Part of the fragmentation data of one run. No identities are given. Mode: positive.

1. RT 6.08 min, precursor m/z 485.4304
BIG PEAKS: 59.063	485.427
MID-SIZE PEAKS: 468.360
SMALL PEAKS: 88.115	162.947	380.996	424.967	424.996	468.472

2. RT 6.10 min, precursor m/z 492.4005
BIG PEAKS: 102.128	363.177	475.301
MID-SIZE PEAKS: 102.142	251.059	419.228
SMALL PEAKS: 307.104	307.121	419.253	475.379

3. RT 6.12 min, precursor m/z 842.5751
BIG PEAKS: 784.572	842.578
MID-SIZE PEAKS: 739.583
SMALL PEAKS: 59.064	104.107	162.134	184.071	360.196	543.260	544.257	739.546	740.560	740.614	759.542	790.555

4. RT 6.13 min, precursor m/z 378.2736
BIG PEAKS: 378.274
MID-SIZE PEAKS: 162.945	264.263	369.273
SMALL PEAKS: 86.099	118.915	136.927	166.062	180.955	180.968	222.022	240.037	256.966	257.969	258.969	273.994	275.983	308.987	343.214

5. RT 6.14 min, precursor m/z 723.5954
BIG PEAKS: 723.595
MID-SIZE PEAKS: 664.523
SMALL PEAKS: 510.519	516.507	534.517	540.533	721.268

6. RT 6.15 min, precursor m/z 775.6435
BIG PEAKS: 717.589
MID-SIZE PEAKS: 184.074
SMALL PEAKS: 699.576	775.641

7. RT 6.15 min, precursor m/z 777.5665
BIG PEAKS: 719.593
MID-SIZE PEAKS: 184.073	718.589	739.571	777.564
SMALL PEAKS: 185.077	186.079	480.795	556.507	680.499	717.258	718.022	739.615	747.548

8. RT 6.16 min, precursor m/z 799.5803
BIG PEAKS: 739.572
MID-SIZE PEAKS: 680.497
SMALL PEAKS: 391.283	392.289	556.507	718.018	747.551	799.577

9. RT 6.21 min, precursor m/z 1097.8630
BIG PEAKS: 739.572
MID-SIZE PEAKS: 1097.856
SMALL PEAKS: 104.109	680.487	680.511	705.469	739.521	740.561	780.565	781.547	787.083	906.902	1037.531

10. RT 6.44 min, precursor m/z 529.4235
BIG PEAKS: 59.062
MID-SIZE PEAKS: 59.078	139.122	284.269	413.260	512.482

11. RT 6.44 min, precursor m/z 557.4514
BIG PEAKS: 59.063	557.452
SMALL PEAKS: 167.152	167.161

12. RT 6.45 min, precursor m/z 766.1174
BIG PEAKS: 580.537
MID-SIZE PEAKS: 579.534
SMALL PEAKS: 184.074	340.276	341.287	581.539	749.524

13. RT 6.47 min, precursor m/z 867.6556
BIG PEAKS: 809.592	867.648
SMALL PEAKS: 59.060	59.065	184.069	413.265	477.389	719.454	726.529	726.575	766.567	766.598	789.485	789.509	807.484	807.511	807.542	809.546	815.464	825.492	850.651	864.658

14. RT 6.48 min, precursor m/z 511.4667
BIG PEAKS: 227.180	475.449	493.477
MID-SIZE PEAKS: 59.062	81.068	135.122	184.075	222.902	237.215	265.255	494.486	494.504	494.532
SMALL PEAKS: 59.070	149.131	219.211	222.797	429.237	476.449

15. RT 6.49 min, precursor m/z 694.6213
BIG PEAKS: 579.534	694.617
SMALL PEAKS: 133.087	155.009	177.112	253.247	297.279	327.202	394.372	407.249	456.287	577.660	634.463	677.515

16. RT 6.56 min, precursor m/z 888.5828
BIG PEAKS: 888.585
MID-SIZE PEAKS: 769.541
SMALL PEAKS: 59.062	184.073	414.848	483.364	579.520	579.543	727.497	741.536	755.544	801.585	806.512	825.482	826.455	826.484	828.439	828.483	832.575	847.448	871.568	871.624

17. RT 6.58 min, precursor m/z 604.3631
BIG PEAKS: 427.252
MID-SIZE PEAKS: 263.171
SMALL PEAKS: 177.129	413.270

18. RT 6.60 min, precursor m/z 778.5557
BIG PEAKS: 579.536
MID-SIZE PEAKS: 637.510
SMALL PEAKS: 59.066	184.074	221.060	357.056	371.312	391.286	545.341	579.583	718.583	743.595	761.600	761.649

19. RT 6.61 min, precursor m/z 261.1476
BIG PEAKS: 98.976
MID-SIZE PEAKS: 54.989	99.978	116.987	139.999	140.008	141.000	141.011	158.997	159.026	160.032	261.151
SMALL PEAKS: 69.036	99.989	102.126	142.038	158.011	177.002	177.040

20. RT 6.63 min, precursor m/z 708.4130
BIG PEAKS: 708.412
MID-SIZE PEAKS: 667.235
SMALL PEAKS: 88.113	579.541	593.497	651.197

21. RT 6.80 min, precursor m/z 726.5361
BIG PEAKS: 709.504	726.534
MID-SIZE PEAKS: 119.085
SMALL PEAKS: 335.126	337.274	390.275	441.360	522.583	575.430	585.526	589.404	685.239	691.274	707.256	709.439

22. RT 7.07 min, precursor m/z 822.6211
BIG PEAKS: 764.605
SMALL PEAKS: 184.073	185.076	186.078	492.345	579.535	601.516	725.509	763.603	784.581	800.544

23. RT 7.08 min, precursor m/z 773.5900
BIG PEAKS: 762.599
MID-SIZE PEAKS: 184.073	773.591
SMALL PEAKS: 146.981	492.345	579.534	601.515	725.509	763.599	764.604	765.612

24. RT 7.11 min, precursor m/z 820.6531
BIG PEAKS: 762.598
MID-SIZE PEAKS: 820.650
SMALL PEAKS: 184.073

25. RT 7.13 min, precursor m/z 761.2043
BIG PEAKS: 184.073	184.084	574.521
MID-SIZE PEAKS: 761.203
SMALL PEAKS: 185.071	185.085	755.299

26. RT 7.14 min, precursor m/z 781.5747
BIG PEAKS: 781.569
MID-SIZE PEAKS: 492.346
SMALL PEAKS: 230.245	392.292	492.387	579.551	598.552	646.444	722.555

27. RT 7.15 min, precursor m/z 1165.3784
BIG PEAKS: 611.591	612.594
MID-SIZE PEAKS: 610.584	613.600	784.576
SMALL PEAKS: 59.064	60.066	534.525	534.554	535.517	552.534	553.536	554.540	574.527	611.642	784.613	1165.390

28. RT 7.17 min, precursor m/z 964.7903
BIG PEAKS: 574.516
MID-SIZE PEAKS: 413.265	964.790
SMALL PEAKS: 572.670

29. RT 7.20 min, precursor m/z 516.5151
BIG PEAKS: 327.253	355.284
SMALL PEAKS: 57.073	127.112	155.142	264.268	383.315	516.514

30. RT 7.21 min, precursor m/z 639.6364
BIG PEAKS: 88.113	639.638
MID-SIZE PEAKS: 534.524	622.314
SMALL PEAKS: 252.272	264.269	279.112	282.282	336.179	397.071	454.125	504.504	509.179	509.273	510.187	510.281	516.502	516.517	552.533	566.224	566.252	566.341	566.368	620.342	622.407	637.589

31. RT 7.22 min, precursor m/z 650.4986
BIG PEAKS: 650.503
MID-SIZE PEAKS: 334.240
SMALL PEAKS: 88.114	352.253	394.259	488.405	542.485	590.456	590.488

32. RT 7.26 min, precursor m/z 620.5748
BIG PEAKS: 620.580
MID-SIZE PEAKS: 239.149
SMALL PEAKS: 89.061	133.086	177.112	195.122	217.121	230.248	264.269	282.275	421.356	435.367	516.511	525.224	533.348	534.522	537.249	552.531	555.253	573.265	579.344	585.314	602.528	618.425

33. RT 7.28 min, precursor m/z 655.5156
BIG PEAKS: 638.296	655.519
MID-SIZE PEAKS: 517.372	534.521
SMALL PEAKS: 59.062	100.110	103.087	140.067	264.260	264.973	265.108	265.142	265.183	265.279	413.273	415.280	445.201	493.336	493.358	493.381	494.431	521.381	526.197	535.523	535.545	537.387	549.419	552.535	553.544	575.408	579.523	581.236	582.245	582.260	620.565	638.343

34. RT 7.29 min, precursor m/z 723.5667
BIG PEAKS: 582.543	723.560
MID-SIZE PEAKS: 580.537	581.541
SMALL PEAKS: 254.254	537.385	579.535

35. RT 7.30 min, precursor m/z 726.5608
BIG PEAKS: 726.561
MID-SIZE PEAKS: 579.539
SMALL PEAKS: 148.030	335.118	336.122	413.258	413.272	414.261	414.277	540.407	579.516	580.521	668.239	668.266	683.523	709.511

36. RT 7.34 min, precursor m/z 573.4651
BIG PEAKS: 573.473
MID-SIZE PEAKS: 59.063	383.313	384.319
SMALL PEAKS: 85.100	95.088	102.130	137.133	155.147	156.146	299.220	300.214	327.248	328.261	355.281	356.278	356.293	384.348	411.349	411.361	412.349	524.347	538.471	556.444

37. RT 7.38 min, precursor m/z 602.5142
BIG PEAKS: 88.113	602.519
SMALL PEAKS: 57.068	102.124	233.176	329.261	412.357	550.621

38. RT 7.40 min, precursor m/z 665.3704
BIG PEAKS: 567.264	623.326	665.372
SMALL PEAKS: 57.072	147.080	159.080	177.090	215.080	215.144	223.051	241.063	259.072	271.145	271.208	279.113	297.126	305.036	315.133	335.174	353.188	361.094	417.160	455.134	485.286	493.192	503.294	511.201	541.344	549.241	553.260	587.190	605.314	621.328	624.290	643.267

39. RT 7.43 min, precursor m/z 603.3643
BIG PEAKS: 88.114
MID-SIZE PEAKS: 89.115	223.051	279.114	521.366	521.383	547.224	603.363
SMALL PEAKS: 213.068	231.189	271.210	290.956	329.222	335.169	441.312	457.204	482.374	491.165	491.190	501.211	515.408	586.349	586.450

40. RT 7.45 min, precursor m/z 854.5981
BIG PEAKS: 219.174
MID-SIZE PEAKS: 784.525	798.543	854.603
SMALL PEAKS: 203.142	233.191	636.416	728.489	759.232	794.503	798.606	807.266	813.441

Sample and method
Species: Homo sapiens
Clinical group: retinal detachment
Material: vitreous body
Method: positive mode
Title: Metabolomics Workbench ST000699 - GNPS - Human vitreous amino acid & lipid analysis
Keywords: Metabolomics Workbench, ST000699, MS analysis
